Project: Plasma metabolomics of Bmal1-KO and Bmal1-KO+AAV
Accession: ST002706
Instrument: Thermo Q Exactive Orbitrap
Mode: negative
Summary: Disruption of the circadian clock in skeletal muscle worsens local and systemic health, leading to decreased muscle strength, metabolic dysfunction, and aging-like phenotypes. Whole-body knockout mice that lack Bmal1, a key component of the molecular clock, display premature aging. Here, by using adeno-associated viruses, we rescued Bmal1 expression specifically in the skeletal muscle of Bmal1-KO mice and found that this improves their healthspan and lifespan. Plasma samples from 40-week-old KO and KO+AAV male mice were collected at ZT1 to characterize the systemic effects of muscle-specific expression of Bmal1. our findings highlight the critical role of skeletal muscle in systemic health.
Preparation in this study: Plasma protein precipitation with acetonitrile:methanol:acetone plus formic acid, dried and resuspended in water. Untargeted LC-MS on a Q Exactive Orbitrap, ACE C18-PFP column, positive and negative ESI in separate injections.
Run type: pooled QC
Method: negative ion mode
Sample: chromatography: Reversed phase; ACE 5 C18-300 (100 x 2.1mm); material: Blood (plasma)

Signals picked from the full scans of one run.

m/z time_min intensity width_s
356.132 11.32 6.9e4 3
171.020 11.32 6.1e4 10
125.097 11.35 2.0e4 10
211.134 11.35 1.2e5 3
169.087 11.35 1.2e5 4
267.121 11.35 2.9e4 5
199.134 11.36 1.4e5 7
213.015 11.37 2.6e4 10
92.007 11.39 6.6e4 3
170.944 11.39 3.3e4 146
240.928 11.40 1.9e4 133
514.893 11.40 3.6e4 103
582.879 11.40 2.7e4 36
227.129 11.41 1.1e5 3
211.097 11.41 2.1e4 13
217.144 11.41 7.2e4 4
356.132 11.43 7.0e4 3
171.066 11.43 1.7e5 3
199.097 11.44 6.6e4 5
203.129 11.45 3.4e4 3
255.121 11.45 6.9e4 3
148.949 11.46 2.1e4 74
290.197 11.46 2.0e4 11
251.092 11.46 1.2e5 3
151.040 11.46 6.5e4 10
256.939 11.47 4.0e4 5
188.951 11.48 1.5e5 5
258.935 11.48 2.4e4 5
261.134 11.48 3.5e4 6
144.962 11.49 2.0e4 4
253.106 11.49 4.7e4 3
588.897 11.49 4.1e4 107
524.278 11.50 8.8e4 9
299.186 11.51 3.6e4 3
92.007 11.52 7.0e4 8
152.035 11.52 3.5e4 5
378.918 11.53 5.7e4 114
239.129 11.54 2.7e4 13
190.051 11.55 5.2e4 3
289.069 11.55 5.0e4 3
231.160 11.55 2.0e4 11
315.181 11.56 8.2e4 3
264.124 11.56 1.9e4 3
92.007 11.57 7.1e4 7
442.893 11.58 2.2e4 126
374.906 11.59 2.6e4 130
306.919 11.59 4.8e4 134
197.060 11.61 2.8e4 3
287.186 11.62 2.3e4 4
333.130 11.63 3.5e4 3
387.286 11.63 4.7e4 3
249.113 11.64 5.6e4 3
301.202 11.64 2.0e4 4
183.102 11.65 7.5e4 4
211.134 11.65 1.0e5 3
227.129 11.65 9.6e4 4
425.080 11.66 3.5e4 3
305.079 11.66 3.2e4 3
493.068 11.66 2.5e4 3
357.093 11.66 1.4e5 3
465.225 11.66 3.3e4 2
224.999 11.66 3.1e4 168
311.088 11.66 1.9e4 3
183.139 11.67 2.5e4 3
225.113 11.67 2.4e4 5
84.990 11.67 3.3e4 242
331.249 11.67 2.1e4 3
270.207 11.68 4.5e4 3
267.123 11.68 2.4e4 4
264.049 11.68 7.8e4 3
180.080 11.68 3.2e4 4
291.084 11.68 2.0e4 4
237.029 11.68 1.8e4 3
315.046 11.69 4.3e4 3
181.087 11.69 4.0e4 4
269.137 11.71 1.4e5 3
92.006 11.71 6.9e4 5
343.225 11.71 3.0e4 3
185.118 11.72 1.3e5 4
303.144 11.72 2.7e4 3
337.125 11.72 2.0e4 3
253.106 11.72 1.9e4 8
255.160 11.76 1.1e5 3
165.055 11.76 4.9e4 4
319.080 11.76 4.9e4 3
299.186 11.77 7.0e4 3
197.118 11.77 2.2e4 7
149.937 11.77 2.0e4 123
297.169 11.77 2.0e4 5
229.181 11.78 1.3e5 3
119.947 11.78 3.3e4 139
283.116 11.78 2.6e4 3
313.202 11.78 2.2e4 4
397.220 11.78 8.6e4 4
321.132 11.79 8.0e4 3
209.155 11.79 7.0e4 3
170.985 11.79 3.1e4 6
287.222 11.80 3.5e4 4
219.102 11.80 2.1e4 3
223.134 11.81 4.7e4 3
269.137 11.82 6.4e4 3
199.134 11.83 8.8e4 4
217.144 11.83 6.2e4 3
205.087 11.85 2.1e4 4
223.097 11.87 7.7e4 3
83.036 11.89 4.1e4 357
215.165 11.89 9.9e4 6
500.278 11.89 8.8e4 6
311.186 11.89 7.0e4 3
249.964 11.90 2.1e4 156
325.201 11.93 1.9e4 5
452.923 11.94 8.2e4 135
253.181 11.94 2.4e4 3
313.165 11.94 4.2e4 3
510.881 11.95 2.0e4 107
313.202 11.96 2.4e4 4
287.222 11.97 3.9e4 3
564.330 11.97 4.0e4 14
215.051 11.98 9.6e4 5
241.144 11.98 6.3e4 12
317.064 11.99 2.0e4 3
207.139 11.99 7.2e4 3
238.931 11.99 5.3e4 152
92.007 12.01 7.0e4 20
140.986 12.02 1.0e5 472
217.144 12.02 2.2e4 7
307.155 12.03 2.2e4 3
305.082 12.03 1.3e5 3
231.175 12.03 2.2e4 3
524.278 12.04 7.0e4 6
525.281 12.06 2.1e4 6
476.278 12.06 4.4e4 5
401.294 12.07 1.2e5 4
428.313 12.07 7.0e4 3
479.310 12.07 2.3e4 3
285.207 12.07 2.0e4 5
231.160 12.08 2.3e4 4
227.165 12.10 7.7e4 4
273.207 12.11 3.5e4 3
221.082 12.11 3.3e4 6
347.146 12.11 2.8e4 3
146.966 12.12 6.4e4 137
310.174 12.13 2.8e4 3
92.007 12.14 6.3e4 4
377.158 12.14 2.0e4 3
253.144 12.14 4.8e4 5
183.102 12.14 5.2e4 4
162.077 12.15 2.3e4 258
191.108 12.18 6.0e4 3
166.051 12.19 2.0e4 5
524.278 12.19 1.1e5 4
92.007 12.19 6.7e4 3
285.116 12.21 2.9e4 4
313.238 12.21 2.0e4 4
211.134 12.22 4.6e4 15
313.202 12.22 3.8e4 3
327.217 12.22 2.1e4 4
267.121 12.22 3.4e4 3
199.134 12.23 1.5e5 3
251.129 12.23 1.2e5 3
236.105 12.23 9.9e4 3
221.154 12.23 7.3e4 3
220.146 12.23 3.5e4 3
497.138 12.23 1.9e4 2
273.207 12.24 1.1e5 3
429.150 12.24 4.3e4 3
395.243 12.24 3.8e4 3
378.154 12.24 1.9e4 3
269.176 12.27 8.0e4 3
165.055 12.27 2.6e4 3
267.160 12.28 2.6e4 3
612.330 12.28 3.0e4 11
377.158 12.29 4.6e4 3
304.968 12.29 2.7e4 3
92.007 12.31 6.5e4 6
311.185 12.31 3.1e4 4
237.149 12.32 7.1e4 3
564.330 12.32 5.0e4 13
255.123 12.32 3.4e4 4
476.278 12.33 3.1e4 5
500.278 12.33 6.4e4 5
307.155 12.34 2.8e4 3
231.160 12.36 7.8e4 3
92.007 12.36 6.5e4 6
313.238 12.37 3.3e4 5
524.278 12.38 1.7e5 5
287.222 12.39 7.1e4 3
283.153 12.40 6.6e4 4
201.113 12.40 6.1e4 5
588.330 12.41 4.2e4 11
355.176 12.43 2.1e4 3
343.212 12.44 2.9e4 4
209.154 12.45 3.6e4 3
92.007 12.46 7.0e4 5
500.278 12.48 1.3e5 4
309.170 12.48 9.2e4 5
213.149 12.52 7.8e4 4
476.278 12.52 3.8e4 4
277.180 12.52 3.1e4 3
287.222 12.53 5.1e4 3
221.082 12.55 2.1e4 10
297.169 12.55 2.1e4 6
229.181 12.56 7.9e4 6
341.160 12.57 1.8e4 3
293.174 12.58 1.1e5 3
245.175 12.60 2.1e4 5
297.959 12.60 1.8e4 3
92.007 12.61 6.9e4 6
412.966 12.61 4.4e4 4
309.170 12.62 1.2e5 3
215.165 12.62 1.7e5 4
368.976 12.62 3.4e4 4
612.330 12.62 2.5e4 5
315.254 12.63 2.3e4 4
92.007 12.63 7.4e4 6
249.149 12.64 2.5e4 5
524.278 12.64 1.0e5 4
295.153 12.65 2.1e4 7
227.165 12.66 1.0e5 7
241.181 12.66 8.7e4 4
317.139 12.66 3.4e4 4
327.217 12.66 3.2e4 3
415.318 12.66 1.9e4 4
203.108 12.66 5.8e4 3
219.102 12.66 5.1e4 4
500.278 12.68 8.7e4 4
476.278 12.69 3.1e4 5
164.084 12.72 3.2e4 3
235.134 12.72 3.1e4 3
375.103 12.72 2.2e4 3
324.106 12.72 3.3e4 3
195.139 12.73 1.0e5 3
92.007 12.76 6.7e4 5
307.158 12.76 3.3e4 5
283.191 12.76 6.7e4 3
207.139 12.76 3.1e4 4
283.153 12.78 3.5e4 4
225.111 12.78 3.4e4 3
253.181 12.78 3.5e4 3
172.958 12.78 2.6e4 115
193.087 12.79 4.8e4 6
524.278 12.82 2.3e4 4
197.118 12.83 3.3e4 4
195.139 12.84 5.1e4 3
240.132 12.84 2.6e4 3
257.212 12.84 6.8e4 3
247.133 12.85 2.6e4 3
205.123 12.85 2.6e4 3
225.149 12.85 3.5e4 4
429.150 12.87 5.9e4 3
497.138 12.87 2.5e4 3
378.153 12.87 2.4e4 3
193.159 12.87 2.3e4 3
351.134 12.87 2.3e4 3
213.149 12.88 1.6e5 3
281.137 12.88 2.6e4 3
383.241 12.88 2.5e4 3
235.133 12.89 2.4e4 3
227.071 12.90 4.5e4 3
279.160 12.90 2.0e4 6
91.022 12.91 3.0e4 3
305.175 12.91 1.9e4 3
335.051 12.94 3.8e4 3
245.176 12.95 1.9e4 6
333.135 12.96 6.9e4 5
92.007 12.98 7.3e4 72
179.107 12.99 2.8e4 3
214.051 12.99 2.2e4 2
249.149 13.00 1.5e5 3
500.278 13.00 1.9e4 4
231.139 13.01 2.1e4 3
281.137 13.02 1.9e4 4
213.149 13.02 1.6e5 3
524.278 13.02 2.5e4 4
297.168 13.03 9.5e4 3
257.212 13.03 2.6e4 3
249.113 13.04 9.6e4 3
298.156 13.05 2.6e4 10
307.189 13.06 6.2e4 3
383.241 13.06 3.9e4 3
297.153 13.07 1.3e5 11
241.144 13.08 2.4e4 4
295.155 13.10 9.8e4 3
341.233 13.10 2.2e4 3
564.330 13.10 2.7e4 5
227.165 13.14 7.8e4 4
297.168 13.18 4.0e4 4
235.133 13.18 2.6e4 3
255.196 13.19 7.4e4 4
540.330 13.19 3.2e4 19
234.158 13.20 3.7e4 5
313.238 13.20 3.6e4 3
361.163 13.24 4.3e4 3
297.207 13.24 4.0e4 3
193.035 13.25 2.9e4 235
564.330 13.26 4.8e4 4
566.345 13.26 2.0e4 15
224.093 13.28 1.7e5 3
265.180 13.29 2.0e4 3
223.134 13.30 3.1e4 3
237.149 13.30 5.3e4 6
377.161 13.30 3.5e4 3
345.168 13.33 4.5e4 3
174.002 13.34 5.2e4 188
299.222 13.34 5.5e4 8
313.238 13.36 3.8e4 4
271.228 13.37 1.1e5 4
281.139 13.37 2.9e4 3
425.103 13.37 2.0e4 4
325.163 13.39 5.4e4 3
194.363 13.40 2.7e4 1
229.181 13.40 1.3e5 4
243.196 13.40 1.1e5 8
308.075 13.41 5.5e4 3
389.171 13.41 5.0e4 2
262.069 13.41 4.2e4 3
421.186 13.43 1.8e4 4
239.127 13.44 4.9e4 3
253.143 13.45 2.2e4 6
397.107 13.45 1.9e4 4
249.149 13.47 2.5e4 4
179.056 13.48 4.0e4 344
277.192 13.49 1.5e5 3
397.226 13.49 1.3e5 4
313.165 13.49 2.1e4 5
227.165 13.51 8.6e4 4
279.163 13.52 4.1e4 6
441.252 13.53 6.7e4 4
321.205 13.53 2.5e4 3
317.176 13.53 3.1e4 3
485.278 13.55 2.9e4 4
275.166 13.56 2.7e4 5
289.087 13.58 5.2e4 4
207.102 13.58 1.9e4 3
293.139 13.60 1.9e4 3
311.184 13.61 2.4e4 7
243.196 13.62 1.6e5 6
413.119 13.63 2.5e4 3
345.131 13.64 1.6e5 3
428.873 13.68 2.1e4 2
270.206 13.69 2.4e4 6
269.212 13.70 8.7e4 4
541.334 13.70 4.3e4 4
775.532 13.70 2.8e4 94
247.133 13.71 5.8e4 3
920.558 13.71 2.1e4 84
311.222 13.71 3.4e4 8
540.330 13.72 1.4e5 5
918.548 13.72 6.7e4 99
271.228 13.72 2.7e4 4
877.579 13.76 3.3e4 95
777.547 13.78 2.7e4 77
208.097 13.78 1.9e4 3
876.575 13.79 6.0e4 94
313.238 13.80 6.1e4 5
323.188 13.84 2.2e4 5
862.551 13.86 2.3e4 80
919.551 13.88 3.9e4 99
222.077 13.89 4.2e4 3
285.243 13.90 2.6e4 4
566.346 13.90 2.3e4 4
853.575 13.91 8.2e4 111
774.528 13.91 5.6e4 101
485.178 13.93 5.3e4 27
894.546 13.96 2.7e4 93
170.871 13.96 2.9e4 61
776.543 13.97 5.4e4 94
167.037 13.99 2.7e4 3
313.238 14.00 1.2e5 3
166.039 14.00 4.0e4 3
297.243 14.00 8.3e4 4
243.196 14.02 9.9e4 4
288.134 14.02 4.6e4 3
394.890 14.02 4.0e4 67
267.160 14.07 9.3e4 3
443.316 14.07 3.3e4 2
257.131 14.08 1.1e5 3
253.142 14.09 2.3e4 3
241.048 14.09 2.0e4 3
241.181 14.10 1.0e5 4
183.027 14.10 2.5e4 118
90.933 14.10 2.1e4 43
173.926 14.11 2.3e4 86
291.160 14.12 1.4e5 7
126.881 14.12 2.5e4 50
790.538 14.12 2.0e4 4
337.118 14.14 4.5e4 64
267.196 14.14 2.2e4 6
172.868 14.16 2.1e4 50
788.540 14.16 2.8e4 81
325.237 14.18 1.9e4 4
326.903 14.20 3.9e4 83
283.227 14.20 4.4e4 11
325.199 14.21 2.1e4 6
257.212 14.21 1.4e5 5
293.212 14.21 2.7e4 4
247.170 14.22 7.2e4 3
327.254 14.22 2.1e4 7
299.259 14.23 4.6e4 4
779.564 14.23 3.2e4 92
